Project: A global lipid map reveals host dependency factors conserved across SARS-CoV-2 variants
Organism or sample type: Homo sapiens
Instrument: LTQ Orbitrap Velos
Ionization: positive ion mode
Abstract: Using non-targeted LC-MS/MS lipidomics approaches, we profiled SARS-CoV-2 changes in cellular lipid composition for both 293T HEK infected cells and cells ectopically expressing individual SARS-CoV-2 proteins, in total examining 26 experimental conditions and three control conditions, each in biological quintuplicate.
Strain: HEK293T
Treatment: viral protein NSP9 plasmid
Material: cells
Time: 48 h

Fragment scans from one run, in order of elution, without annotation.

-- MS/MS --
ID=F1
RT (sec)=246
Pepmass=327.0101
m/z | I(rel)
116.1571 | 2212
174.9990 | 2494
177.1378 | 1000
184.1895 | 1167
185.0926 | 1560
235.0954 | 1587
251.0671 | 9999
253.2268 | 2622
266.2448 | 1191
267.2843 | 2695
270.2506 | 1279
282.2127 | 2425
309.2534 | 3352
310.2386 | 1385

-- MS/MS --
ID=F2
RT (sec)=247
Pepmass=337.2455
m/z | I(rel)
90.9511 | 334
96.0817 | 403
97.8551 | 315
234.1686 | 349
238.2183 | 6313
276.1922 | 9999
286.7820 | 380
299.2695 | 1416
337.2447 | 4611

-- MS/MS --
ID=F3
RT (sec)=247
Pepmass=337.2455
m/z | I(rel)
195.1610 | 103
238.2445 | 1310
276.1958 | 9999
277.0318 | 200
279.2939 | 193
292.3245 | 114
299.2825 | 2142
318.6800 | 201
319.3809 | 377

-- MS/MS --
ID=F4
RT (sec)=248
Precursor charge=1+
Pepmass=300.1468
m/z | I(rel)
93.0488 | 68
158.9838 | 81
221.8576 | 69
239.2215 | 143
268.2651 | 144
281.2432 | 76
282.6910 | 83
287.2587 | 83
291.8193 | 82
300.1467 | 9999

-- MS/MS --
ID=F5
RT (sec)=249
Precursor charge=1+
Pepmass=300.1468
m/z | I(rel)
99.1087 | 334
183.1291 | 328
187.0494 | 1608
212.2093 | 1138
213.0161 | 445
237.2623 | 654
238.2961 | 9999
254.2543 | 440
259.1154 | 818
268.3068 | 7729
269.3218 | 866
281.3372 | 740
282.3000 | 6152
283.2809 | 3564

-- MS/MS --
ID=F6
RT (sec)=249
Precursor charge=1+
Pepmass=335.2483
m/z | I(rel)
122.9284 | 178
123.8516 | 189
160.0329 | 188
238.2178 | 9999
258.0923 | 174
274.1949 | 8886
299.2725 | 1105
323.9807 | 295
335.2475 | 2328

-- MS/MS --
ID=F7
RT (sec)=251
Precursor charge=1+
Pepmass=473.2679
m/z | I(rel)
206.1778 | 1802
253.1674 | 1553
273.2039 | 1850
317.2823 | 2355
330.3459 | 2362
334.8687 | 8110
341.2570 | 3520
371.1830 | 1499
383.4451 | 2315
391.0781 | 1886
397.1329 | 1384
415.0871 | 6952
455.3335 | 9999
456.4583 | 3425

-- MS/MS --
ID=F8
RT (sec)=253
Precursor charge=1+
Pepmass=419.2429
m/z | I(rel)
109.0259 | 2218
127.0789 | 7167
149.1280 | 8525
155.0442 | 2422
178.9161 | 2820
237.1816 | 1695
274.9264 | 3047
293.1933 | 8090
358.4333 | 2175
360.2203 | 1211
361.2816 | 4553
377.4042 | 2284
401.1940 | 9999
402.3495 | 6318

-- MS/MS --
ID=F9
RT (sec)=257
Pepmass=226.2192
m/z | I(rel)
58.0151 | 1733
86.0974 | 3527
100.0997 | 1449
128.9041 | 451
150.1273 | 4694
155.1748 | 440
166.1878 | 174
167.1092 | 646
180.1513 | 1525
193.1486 | 2893
198.0060 | 1067
208.1595 | 1653
209.2047 | 9999
210.1244 | 242

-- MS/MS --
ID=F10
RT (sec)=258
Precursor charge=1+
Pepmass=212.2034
m/z | I(rel)
72.1045 | 9999
141.0146 | 863
152.1604 | 780
153.0383 | 1036
166.1464 | 297
176.1003 | 1819
179.2092 | 3862
194.1515 | 2688
195.2355 | 4443

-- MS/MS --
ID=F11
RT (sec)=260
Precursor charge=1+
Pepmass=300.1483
m/z | I(rel)
100.0154 | 86
153.1754 | 99
181.1679 | 91
300.1464 | 9999

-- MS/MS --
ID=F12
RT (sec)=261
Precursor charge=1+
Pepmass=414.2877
m/z | I(rel)
192.1348 | 330
297.3712 | 338
314.0966 | 440
329.1592 | 1139
333.1903 | 469
341.3778 | 401
353.2796 | 855
354.1791 | 357
357.1969 | 561
370.1064 | 952
386.4375 | 382
396.4814 | 2093
397.3597 | 9999
397.9696 | 319

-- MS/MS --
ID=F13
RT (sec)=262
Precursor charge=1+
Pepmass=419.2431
m/z | I(rel)
127.1573 | 4145
163.1518 | 2502
237.1763 | 2070
265.1221 | 6122
274.3112 | 2673
311.1569 | 2593
327.0794 | 6425
334.0394 | 4148
336.9197 | 4179
338.0093 | 4387
359.0260 | 4587
375.4153 | 9999
383.3414 | 5566
401.3729 | 7665

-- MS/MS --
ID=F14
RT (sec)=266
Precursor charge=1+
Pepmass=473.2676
m/z | I(rel)
159.0894 | 2575
239.0861 | 1620
277.1006 | 1576
367.3589 | 2558
369.3571 | 3474
385.3128 | 6508
391.2060 | 6220
395.2390 | 1676
408.7938 | 3291
412.9806 | 2038
415.4840 | 9999
417.3388 | 3767
429.1282 | 4384
465.0561 | 8100

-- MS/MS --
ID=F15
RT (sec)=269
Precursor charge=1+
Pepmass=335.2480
m/z | I(rel)
94.8626 | 156
140.9805 | 176
145.1650 | 163
165.0471 | 188
174.0151 | 166
212.0131 | 170
238.2181 | 3867
252.2919 | 172
274.1948 | 9999
294.8930 | 214
299.2702 | 507
335.2474 | 1526

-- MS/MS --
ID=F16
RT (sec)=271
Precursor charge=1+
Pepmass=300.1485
m/z | I(rel)
135.8179 | 72
136.0110 | 81
239.2211 | 88
239.2504 | 198
243.9058 | 82
245.7905 | 76
266.0029 | 81
268.2647 | 178
292.1097 | 94
300.1465 | 9999

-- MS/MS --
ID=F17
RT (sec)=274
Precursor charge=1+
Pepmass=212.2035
m/z | I(rel)
58.0059 | 423
73.0283 | 363
95.1064 | 506
100.1138 | 561
108.0871 | 2231
113.0779 | 499
136.0355 | 5434
138.1676 | 1084
142.1544 | 627
152.1656 | 5390
153.1602 | 3938
179.1653 | 9999
182.0510 | 687
195.1444 | 5663

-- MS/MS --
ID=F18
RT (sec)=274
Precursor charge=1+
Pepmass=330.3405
m/z | I(rel)
175.0740 | 2243
207.1591 | 1764
228.2393 | 4296
247.0791 | 1171
249.1965 | 3718
253.0247 | 4648
254.2196 | 2281
255.1315 | 1235
272.2944 | 9999
273.1818 | 1946
276.1593 | 2636
298.2162 | 2558
313.3519 | 2066
320.8509 | 1468

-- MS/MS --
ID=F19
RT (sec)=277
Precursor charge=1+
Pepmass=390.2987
m/z | I(rel)
160.1566 | 2052
239.2642 | 646
266.2288 | 1279
272.3413 | 1231
286.3168 | 2436
287.1834 | 655
300.2650 | 1296
301.2441 | 1872
305.1602 | 334
315.3165 | 6694
327.3013 | 9999
328.2825 | 361
329.2480 | 9066
373.2335 | 493

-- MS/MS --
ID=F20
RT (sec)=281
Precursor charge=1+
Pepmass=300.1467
m/z | I(rel)
101.1392 | 80
101.9392 | 76
239.2510 | 270
247.2171 | 73
300.1465 | 9999

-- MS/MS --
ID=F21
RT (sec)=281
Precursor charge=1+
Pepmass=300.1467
m/z | I(rel)
100.0818 | 509
106.1460 | 393
116.0830 | 3527
169.1004 | 598
212.0764 | 380
215.0261 | 1288
241.1597 | 648
243.2845 | 801
245.2455 | 396
258.2444 | 661
269.3358 | 2395
273.3275 | 687
282.3293 | 9999
283.2657 | 5336

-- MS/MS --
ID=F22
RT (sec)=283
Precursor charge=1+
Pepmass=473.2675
m/z | I(rel)
357.4218 | 2837
379.4186 | 2226
387.8708 | 1509
390.9913 | 5400
393.4290 | 2120
405.0215 | 2773
411.1509 | 4558
413.1646 | 2427
415.2371 | 5463
429.4278 | 3982
442.4733 | 2445
446.9583 | 1429
455.3602 | 9999
456.4537 | 3847

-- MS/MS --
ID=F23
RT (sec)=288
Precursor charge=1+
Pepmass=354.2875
m/z | I(rel)
86.9902 | 122
103.0233 | 9999
119.1054 | 219
156.1776 | 116
175.1521 | 3818
270.2747 | 104
318.1769 | 113
326.2702 | 103
334.9544 | 110
336.3574 | 682
337.2972 | 1722

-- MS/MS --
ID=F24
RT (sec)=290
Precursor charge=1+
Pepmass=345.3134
m/z | I(rel)
102.1232 | 1226
119.0752 | 5912
263.0493 | 338
266.2994 | 232
284.2246 | 2793
284.8346 | 229
327.2813 | 9999

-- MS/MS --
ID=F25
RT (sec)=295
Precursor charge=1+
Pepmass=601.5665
m/z | I(rel)
265.1932 | 2802
301.1242 | 7079
347.3130 | 4895
368.7719 | 2040
416.3684 | 1869
425.0875 | 7856
430.0053 | 2416
431.4810 | 2527
518.9048 | 2934
541.2025 | 3174
556.6119 | 1883
583.5146 | 2749
584.3615 | 9999
585.4279 | 6269

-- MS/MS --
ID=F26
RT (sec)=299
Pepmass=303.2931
m/z | I(rel)
92.9001 | 161
167.7903 | 146
194.1158 | 163
220.9719 | 798
240.2343 | 1516
241.2368 | 2903
242.2400 | 9999
272.2588 | 162
303.2904 | 3906

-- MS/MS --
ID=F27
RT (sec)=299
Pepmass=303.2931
m/z | I(rel)
240.2557 | 2033
241.2372 | 6801
242.2519 | 9999

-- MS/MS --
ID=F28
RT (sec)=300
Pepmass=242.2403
m/z | I(rel)
81.1088 | 2386
142.1462 | 6000
144.1766 | 1324
156.1053 | 3444
181.9732 | 4899
184.1384 | 9999
185.2073 | 3208
195.9954 | 651
225.2182 | 9647

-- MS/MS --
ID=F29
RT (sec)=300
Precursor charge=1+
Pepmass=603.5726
m/z | I(rel)
247.1531 | 683
265.2610 | 1355
301.2604 | 609
303.3175 | 1417
315.3448 | 618
322.1261 | 922
339.3517 | 625
449.2219 | 721
510.0525 | 5375
522.0702 | 757
541.2197 | 961
542.8709 | 1080
546.6708 | 9999
595.0114 | 675

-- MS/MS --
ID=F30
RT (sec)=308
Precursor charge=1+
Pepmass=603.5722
m/z | I(rel)
243.1881 | 807
265.1335 | 849
361.3268 | 1027
471.9124 | 801
516.7650 | 790
519.2435 | 1026
521.1223 | 1344
542.7610 | 2079
544.5765 | 771
545.3201 | 904
553.3751 | 3686
557.8937 | 2688
585.2747 | 2263
586.4013 | 9999

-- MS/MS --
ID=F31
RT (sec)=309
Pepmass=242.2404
m/z | I(rel)
58.0319 | 445
81.0616 | 1310
88.0562 | 1631
98.9896 | 434
123.0279 | 839
129.0548 | 2304
153.0445 | 487
184.2255 | 1474
207.1219 | 228
224.2313 | 4980
225.2687 | 9999

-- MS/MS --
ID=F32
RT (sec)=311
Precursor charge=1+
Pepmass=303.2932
m/z | I(rel)
240.2726 | 1759
241.3061 | 4943
242.2724 | 9999

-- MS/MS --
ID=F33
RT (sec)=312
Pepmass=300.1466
m/z | I(rel)
127.8264 | 72
171.9791 | 84
174.1938 | 81
262.3118 | 93
300.1464 | 9999

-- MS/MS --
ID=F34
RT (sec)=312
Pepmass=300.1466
m/z | I(rel)
72.0596 | 416
99.0623 | 169
100.0706 | 214
130.1275 | 941
195.1404 | 871
199.1968 | 215
207.2161 | 412
227.2839 | 252
238.0484 | 358
240.0913 | 1664
281.1644 | 1191
282.2926 | 9999
283.2885 | 1410
284.1539 | 415

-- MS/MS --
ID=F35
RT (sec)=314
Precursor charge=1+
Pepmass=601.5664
m/z | I(rel)
253.2927 | 1889
301.1832 | 8280
516.2712 | 2333
517.4985 | 3103
519.1553 | 3020
519.9365 | 1949
541.3314 | 9623
543.0814 | 2201
557.1434 | 3613
558.3079 | 2231
566.2256 | 2075
583.2914 | 4206
584.2332 | 9999
585.4014 | 2805

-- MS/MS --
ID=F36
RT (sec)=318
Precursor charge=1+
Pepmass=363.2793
m/z | I(rel)
100.0763 | 144
238.2820 | 105
266.2494 | 8842
302.2262 | 9999
327.3013 | 451
363.2785 | 2345

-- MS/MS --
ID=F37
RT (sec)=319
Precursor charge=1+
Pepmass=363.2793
m/z | I(rel)
149.0108 | 106
247.0380 | 247
266.2761 | 1277
302.2345 | 9999
327.3141 | 1125

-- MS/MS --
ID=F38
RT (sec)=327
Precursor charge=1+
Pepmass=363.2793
m/z | I(rel)
266.2495 | 9999
302.2264 | 5649
327.3024 | 623
363.2791 | 1669

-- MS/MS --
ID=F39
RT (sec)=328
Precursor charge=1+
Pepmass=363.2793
m/z | I(rel)
247.1531 | 150
266.2919 | 2619
302.2321 | 9999
302.8435 | 550
327.2942 | 3506

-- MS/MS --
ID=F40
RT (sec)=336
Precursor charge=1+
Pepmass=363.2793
m/z | I(rel)
266.2497 | 9999
302.2267 | 4494
327.3033 | 839
363.2799 | 1546

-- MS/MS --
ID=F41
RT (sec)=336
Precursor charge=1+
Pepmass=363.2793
m/z | I(rel)
266.2464 | 2293
302.1927 | 9999
326.6621 | 386
327.3096 | 3859

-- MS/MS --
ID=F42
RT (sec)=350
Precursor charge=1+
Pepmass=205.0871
m/z | I(rel)
144.1539 | 2070
145.0429 | 9999
149.1810 | 502
161.1132 | 3503
177.2277 | 371

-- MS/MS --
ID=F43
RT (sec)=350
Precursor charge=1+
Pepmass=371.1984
m/z | I(rel)
129.0873 | 8407
133.1348 | 1285
147.0913 | 6410
187.1682 | 2468
227.1199 | 3225
228.1553 | 3596
241.1707 | 4536
259.2475 | 9999
310.2617 | 4768
312.2929 | 1974
313.3062 | 1158
352.3903 | 2763
353.2971 | 5273
354.3062 | 1987

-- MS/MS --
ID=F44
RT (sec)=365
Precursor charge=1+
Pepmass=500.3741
m/z | I(rel)
95.0860 | 288
102.1284 | 9999
119.0864 | 218
129.0560 | 319
145.1703 | 184
234.2325 | 190
247.2079 | 209
266.9242 | 184
343.1027 | 207
359.2607 | 2124
366.0391 | 190
369.3250 | 198
391.2463 | 205
477.1134 | 198

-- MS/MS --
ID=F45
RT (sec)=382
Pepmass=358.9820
m/z | I(rel)
88.0647 | 1484
89.0476 | 1228
157.1773 | 1404
197.0831 | 1745
211.9715 | 1927
254.1656 | 1110
282.0804 | 2312
283.1292 | 4170
285.3250 | 2236
287.7646 | 1523
298.3687 | 1367
303.1947 | 2047
340.3472 | 9999
341.3880 | 2355

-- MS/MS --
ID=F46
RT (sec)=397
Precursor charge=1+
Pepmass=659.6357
m/z | I(rel)
330.3496 | 4677
435.2848 | 1282
460.2522 | 4089
555.2695 | 1291
574.2266 | 2311
577.2370 | 3896
578.0529 | 1683
598.2512 | 1165
601.2863 | 1528
617.0638 | 1398
621.8514 | 1446
622.9271 | 1590
641.2518 | 1428
642.3854 | 9999

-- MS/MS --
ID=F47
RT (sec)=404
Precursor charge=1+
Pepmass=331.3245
m/z | I(rel)
268.2656 | 1251
269.2688 | 2496
270.2718 | 9999

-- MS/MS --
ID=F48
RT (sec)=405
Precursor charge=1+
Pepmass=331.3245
m/z | I(rel)
268.3442 | 1794
269.3163 | 9999
270.3172 | 5112

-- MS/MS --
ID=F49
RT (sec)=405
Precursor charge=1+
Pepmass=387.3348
m/z | I(rel)
135.0082 | 260
157.1714 | 622
165.0118 | 346
184.2374 | 436
185.1620 | 519
250.2295 | 222
263.2480 | 171
305.0224 | 755
325.3173 | 298
327.0688 | 1667
329.2123 | 9999
329.8708 | 440
351.2497 | 1152
369.3615 | 4353

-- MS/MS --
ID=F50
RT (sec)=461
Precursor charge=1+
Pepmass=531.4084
m/z | I(rel)
104.1076 | 308
184.0455 | 100
184.0537 | 314
184.0744 | 9999
185.0779 | 3701
186.0788 | 2795
513.3939 | 195
531.4084 | 262

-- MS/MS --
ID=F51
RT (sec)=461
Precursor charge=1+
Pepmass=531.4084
m/z | I(rel)
124.9139 | 221
184.0174 | 9999
185.0172 | 3335
186.0160 | 1766
511.4354 | 210
512.3976 | 5864
513.3889 | 5312
514.1406 | 208

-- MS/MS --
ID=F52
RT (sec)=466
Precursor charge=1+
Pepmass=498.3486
m/z | I(rel)
104.1028 | 633
105.1138 | 304
183.9959 | 2486
184.9987 | 1096
186.0103 | 726
478.3195 | 323
479.3799 | 1313
480.3256 | 9999
481.3253 | 192

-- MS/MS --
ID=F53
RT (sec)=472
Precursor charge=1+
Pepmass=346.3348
m/z | I(rel)
95.0641 | 1334
97.1286 | 1551
98.1061 | 1038
121.1006 | 3032
135.1052 | 3276
149.0829 | 2197
156.1848 | 1505
157.1059 | 1355
172.1770 | 1238
254.2279 | 6894
271.2774 | 1426
272.2572 | 9999
286.2792 | 1074
328.2681 | 2507

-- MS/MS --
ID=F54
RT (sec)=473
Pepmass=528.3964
m/z | I(rel)
99.8923 | 150
104.1075 | 4338
166.8679 | 274
184.0744 | 9999
193.0505 | 164
258.1125 | 277
265.2600 | 147
311.0893 | 155
348.1211 | 144
361.9787 | 156
387.3493 | 179
504.7115 | 189
508.6645 | 163
511.3907 | 2131

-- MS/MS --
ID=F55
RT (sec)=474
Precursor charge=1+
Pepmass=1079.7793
m/z | I(rel)
104.1077 | 6591
146.9828 | 341
346.3358 | 169
491.3048 | 191
492.2035 | 116
492.3111 | 9999
493.3143 | 110
551.3851 | 4421

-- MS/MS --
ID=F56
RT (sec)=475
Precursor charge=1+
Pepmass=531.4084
m/z | I(rel)
104.1076 | 4423
105.1108 | 1161
184.0505 | 142
184.0745 | 9999
184.1031 | 130
185.0781 | 2839
186.0789 | 1063
258.1113 | 181
347.3399 | 207
453.3213 | 102
512.3949 | 867
513.3980 | 449
531.4092 | 1396

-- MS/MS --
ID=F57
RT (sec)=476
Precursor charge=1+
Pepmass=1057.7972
m/z | I(rel)
104.1076 | 5908
125.0006 | 127
184.0745 | 8124
258.1117 | 293
346.3355 | 215
511.3920 | 1539
528.3975 | 194
529.4026 | 9999
530.4061 | 309
543.4177 | 131

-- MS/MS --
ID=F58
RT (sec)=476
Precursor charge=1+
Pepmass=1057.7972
m/z | I(rel)
511.4302 | 1505
528.7231 | 676
529.6942 | 9999
530.4453 | 145
543.4460 | 568
631.4852 | 188
632.5057 | 2130
998.7701 | 100

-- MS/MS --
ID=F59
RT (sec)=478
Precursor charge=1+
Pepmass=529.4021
m/z | I(rel)
124.9716 | 202
184.0771 | 8749
185.0748 | 778
258.1250 | 182
512.4554 | 9999

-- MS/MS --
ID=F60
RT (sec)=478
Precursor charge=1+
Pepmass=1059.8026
m/z | I(rel)
104.1076 | 8427
105.1108 | 1448
184.0745 | 9999
185.0780 | 1822
186.0782 | 529
492.3114 | 922
511.3946 | 496
512.3934 | 961
513.4023 | 582
529.4024 | 4194
530.4059 | 7031
531.4080 | 4487
551.3832 | 311
952.2510 | 246

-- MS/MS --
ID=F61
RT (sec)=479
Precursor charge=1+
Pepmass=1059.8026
m/z | I(rel)
511.4426 | 967
512.4183 | 1351
513.4308 | 726
529.4354 | 6083
530.4430 | 9999
531.4374 | 6191
543.5741 | 744
544.5401 | 500
545.5410 | 336
551.3400 | 1265
552.3508 | 254
632.5732 | 1212
633.5308 | 1919
634.5219 | 2097

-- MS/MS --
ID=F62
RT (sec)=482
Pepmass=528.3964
m/z | I(rel)
124.9954 | 106
184.0580 | 3745
470.2750 | 149
509.5271 | 423
510.4394 | 9999
511.4006 | 2040

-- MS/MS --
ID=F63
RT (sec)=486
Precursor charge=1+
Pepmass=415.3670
m/z | I(rel)
119.1245 | 6176
211.2457 | 413
221.1705 | 422
272.2528 | 570
277.1651 | 744
279.2296 | 411
309.2746 | 348
327.3388 | 360
353.2702 | 439
355.4067 | 2008
356.3762 | 1833
369.8265 | 689
397.3889 | 3383
398.3254 | 9999

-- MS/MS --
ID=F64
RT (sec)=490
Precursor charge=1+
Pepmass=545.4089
m/z | I(rel)
104.1078 | 877
139.9460 | 415
155.0105 | 377
216.0648 | 607
285.0675 | 380
315.3405 | 704
324.0345 | 380
334.0657 | 423
346.3353 | 9999
409.7727 | 376
443.0552 | 411
445.3212 | 410
469.3472 | 680
486.2646 | 1670

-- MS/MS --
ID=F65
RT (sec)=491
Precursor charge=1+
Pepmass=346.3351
m/z | I(rel)
95.1295 | 3239
97.1307 | 1948
107.1407 | 1597
109.1326 | 1752
111.1063 | 1935
121.0225 | 3296
135.0732 | 4628
149.1509 | 2163
254.2883 | 5229
270.2569 | 1554
271.3063 | 1808
272.3333 | 9999
298.3071 | 4209
328.2918 | 6274

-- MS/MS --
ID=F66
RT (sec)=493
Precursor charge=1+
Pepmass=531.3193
m/z | I(rel)
104.1077 | 1609
105.1110 | 440
167.9809 | 2483
184.0746 | 3073
185.0782 | 835
185.9917 | 276
186.0790 | 159
469.2591 | 326
470.1377 | 108
470.2666 | 9999
488.2769 | 504
512.3951 | 236
513.3998 | 203
531.3199 | 9057

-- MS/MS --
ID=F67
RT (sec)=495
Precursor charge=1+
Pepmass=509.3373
m/z | I(rel)
184.0855 | 103
448.2689 | 9140
449.3624 | 122
466.2999 | 9999
467.1818 | 208
490.6749 | 133
491.3236 | 1291

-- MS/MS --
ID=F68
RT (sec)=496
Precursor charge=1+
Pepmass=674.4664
m/z | I(rel)
459.8627 | 586
461.2329 | 964
489.2514 | 592
527.3745 | 1130
531.3569 | 785
543.5005 | 1247
545.1560 | 9999
583.3938 | 2397
599.8705 | 1548
601.1490 | 7392
639.4022 | 3720
656.2074 | 1705
657.0927 | 3803
657.7297 | 1971

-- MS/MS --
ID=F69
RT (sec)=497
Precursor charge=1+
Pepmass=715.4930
m/z | I(rel)
255.0937 | 2612
286.1080 | 2755
379.9761 | 2359
527.3989 | 9999
612.3226 | 7129
633.3323 | 7685
647.2769 | 3189
652.4407 | 2986
654.3784 | 3539
655.2324 | 7498
669.2664 | 3414
670.0867 | 2514
697.1986 | 7029
698.4034 | 6503

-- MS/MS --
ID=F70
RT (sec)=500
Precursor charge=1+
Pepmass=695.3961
m/z | I(rel)
451.2531 | 2027
551.5800 | 3874
580.4193 | 2312
610.1463 | 1963
611.4913 | 1761
613.2252 | 9999
624.8450 | 2551
627.4014 | 2123
635.3238 | 7465
637.3013 | 4165
638.3264 | 2015
639.3862 | 5078
677.3511 | 6142
678.4084 | 7128

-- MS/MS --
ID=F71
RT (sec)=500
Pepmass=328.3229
m/z | I(rel)
327.3834 | 9999
328.1834 | 73
328.3229 | 4846
328.3844 | 1262

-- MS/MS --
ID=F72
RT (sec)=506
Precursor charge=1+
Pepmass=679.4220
m/z | I(rel)
184.0811 | 365
292.2216 | 234
323.3415 | 201
335.3569 | 279
469.1327 | 321
491.0788 | 181
503.4726 | 179
597.2390 | 285
618.6434 | 390
619.3478 | 343
621.1155 | 241
660.4709 | 322
661.7031 | 1636
662.4909 | 9999

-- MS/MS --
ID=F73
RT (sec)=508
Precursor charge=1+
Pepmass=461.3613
m/z | I(rel)
155.0836 | 2165
195.1342 | 1485
289.0714 | 1476
307.2722 | 1545
324.7638 | 2197
373.1515 | 2118
401.2385 | 1738
403.4297 | 2500
415.3638 | 2347
418.2246 | 5029
419.3369 | 2044
443.3885 | 9999
444.3632 | 2824
452.9541 | 3923

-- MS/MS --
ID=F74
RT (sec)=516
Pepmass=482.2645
m/z | I(rel)
104.1078 | 2052
167.9808 | 3740
197.9205 | 155
214.8675 | 169
224.9795 | 147
377.3183 | 161
421.2116 | 8974
421.2531 | 191
439.2215 | 615
457.3018 | 219
482.2635 | 9999

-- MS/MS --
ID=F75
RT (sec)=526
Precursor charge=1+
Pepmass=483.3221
m/z | I(rel)
104.0648 | 352
125.0740 | 1315
153.1335 | 446
171.1420 | 3950
227.1079 | 9999
228.0623 | 488
268.2435 | 1202
339.2981 | 579
391.3125 | 375
401.3145 | 452
423.3466 | 408
425.1862 | 716
465.4643 | 2575
466.3103 | 1442

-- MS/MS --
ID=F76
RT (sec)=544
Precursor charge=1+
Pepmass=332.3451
m/z | I(rel)
88.1187 | 220
106.1189 | 506
118.1036 | 121
122.1254 | 498
147.1305 | 180
175.1981 | 695
177.0018 | 548
184.1055 | 293
189.0890 | 183
240.2811 | 833
247.0348 | 499
272.1799 | 293
296.3658 | 564
313.3614 | 9999

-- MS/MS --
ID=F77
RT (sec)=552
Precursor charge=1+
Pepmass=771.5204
m/z | I(rel)
379.8005 | 1091
528.2287 | 1224
529.1811 | 6371
530.1615 | 9999
586.5454 | 1069
641.6517 | 859
642.4891 | 1081
687.2595 | 976
689.2585 | 2356
711.6080 | 773
712.7332 | 1072
713.4774 | 2329
737.4564 | 707
753.6437 | 895

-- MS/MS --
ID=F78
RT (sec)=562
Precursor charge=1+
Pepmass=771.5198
m/z | I(rel)
432.2957 | 2204
656.3657 | 1860
686.5585 | 2284
689.2885 | 9999
697.5015 | 2610
710.6422 | 4314
711.7318 | 3496
713.2979 | 2939
715.5306 | 2387
726.1108 | 2424
727.2833 | 3715
730.0556 | 3193
736.4614 | 1869
753.4754 | 2402

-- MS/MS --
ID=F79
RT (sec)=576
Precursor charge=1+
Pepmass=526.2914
m/z | I(rel)
167.9805 | 2258
185.9921 | 239
465.1819 | 160
465.2375 | 9999
483.2436 | 333
526.2906 | 8202

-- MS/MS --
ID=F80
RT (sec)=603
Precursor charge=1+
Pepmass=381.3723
m/z | I(rel)
100.0903 | 8896
118.8494 | 9999
164.8883 | 8420
298.7977 | 7659
300.3563 | 8338
307.1529 | 9714
323.9712 | 9162
329.1806 | 8585
333.3530 | 9111
370.6731 | 8725

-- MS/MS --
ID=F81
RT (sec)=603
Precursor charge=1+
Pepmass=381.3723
m/z | I(rel)
265.2896 | 226
281.2156 | 203
293.2206 | 222
299.1221 | 173
307.2794 | 503
309.1885 | 194
321.0883 | 272
323.3279 | 383
335.3337 | 367
345.2139 | 903
346.4124 | 2095
363.3861 | 3825
364.3423 | 9999
364.9741 | 447

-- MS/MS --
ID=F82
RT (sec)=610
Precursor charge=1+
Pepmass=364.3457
m/z | I(rel)
126.1084 | 130
135.1037 | 130
164.1616 | 146
248.0659 | 350
252.1668 | 215
254.2626 | 2008
270.3036 | 688
271.3207 | 2428
272.2624 | 9999
290.2789 | 7450
344.3663 | 350
345.3333 | 1448
346.3375 | 6845
347.3136 | 247

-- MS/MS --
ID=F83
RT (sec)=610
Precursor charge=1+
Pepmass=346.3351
m/z | I(rel)
121.1124 | 488
123.1235 | 748
135.1509 | 835
149.1082 | 489
163.0998 | 435
203.2304 | 477
253.2786 | 1113
254.1508 | 2544
271.3017 | 2225
272.2960 | 9999
286.1926 | 727
290.2065 | 1335
298.3197 | 2832
328.2541 | 2744

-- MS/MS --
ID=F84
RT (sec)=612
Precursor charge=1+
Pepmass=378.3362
m/z | I(rel)
97.0310 | 807
100.1264 | 817
157.0944 | 2147
179.2118 | 3076
195.1863 | 1649
205.0820 | 852
223.1267 | 3423
248.1591 | 1857
293.0987 | 2964
318.0488 | 2093
337.3406 | 3012
360.2710 | 8398
361.1929 | 9999
361.9946 | 2588

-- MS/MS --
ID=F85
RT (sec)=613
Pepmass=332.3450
m/z | I(rel)
163.1643 | 163
240.2479 | 3310
247.0664 | 1415
251.1949 | 203
275.2098 | 463
287.0712 | 579
304.1516 | 102
313.3570 | 9999
314.3621 | 943
315.2513 | 1441

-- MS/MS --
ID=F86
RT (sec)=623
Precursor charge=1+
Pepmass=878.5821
m/z | I(rel)
527.3051 | 1916
619.1699 | 590
636.2726 | 865
637.2328 | 1971
675.3272 | 1994
691.8984 | 1260
693.2064 | 7670
731.3710 | 6791
748.0051 | 1313
749.1010 | 9999
750.0709 | 657
787.4391 | 848
805.4494 | 1507
843.3817 | 993

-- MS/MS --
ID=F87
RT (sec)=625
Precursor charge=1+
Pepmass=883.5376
m/z | I(rel)
443.2464 | 78
575.3332 | 137
583.3781 | 63
604.7811 | 70
605.4529 | 1179
606.4283 | 234
619.5478 | 63
631.5045 | 91
632.3884 | 56
661.4518 | 688
662.4191 | 236
802.4177 | 55
861.6417 | 53
883.5485 | 9999

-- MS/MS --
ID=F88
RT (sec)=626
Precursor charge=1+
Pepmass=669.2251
m/z | I(rel)
283.2724 | 2452
329.2335 | 1544
471.0208 | 4509
505.3654 | 1471
553.2746 | 1529
571.0043 | 1803
584.0568 | 1676
587.2075 | 9999
608.6763 | 1936
609.3483 | 2303
611.3694 | 2536
648.0961 | 1615
650.6080 | 3430
651.5873 | 1863

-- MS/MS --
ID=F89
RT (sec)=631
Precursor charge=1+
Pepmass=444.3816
m/z | I(rel)
102.0996 | 2900
232.2676 | 1249
296.3198 | 2209
311.2918 | 4062
324.3716 | 2237
363.1348 | 1272
365.2926 | 2237
382.4680 | 1207
386.2610 | 3293
398.4212 | 1455
399.3007 | 1423
401.2592 | 1799
426.4150 | 6391
427.3462 | 9999

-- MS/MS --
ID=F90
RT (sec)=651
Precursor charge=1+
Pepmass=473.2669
m/z | I(rel)
249.0886 | 904
255.1601 | 1013
277.1970 | 984
281.1081 | 824
330.8938 | 2597
357.1269 | 1278
368.3210 | 1570
388.7963 | 1129
391.0892 | 1157
399.2272 | 1052
415.1502 | 5082
416.3533 | 1365
417.1112 | 4079
456.3721 | 9999

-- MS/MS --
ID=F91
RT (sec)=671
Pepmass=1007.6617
m/z | I(rel)
603.3087 | 2719
607.0931 | 2358
613.4096 | 2712
700.2611 | 4751
701.7256 | 7812
861.6957 | 4179
888.9637 | 3171
891.6201 | 2320
925.4891 | 8066
947.3450 | 3784
949.6951 | 9174
963.1901 | 6723
977.3276 | 2971
1007.6653 | 9999
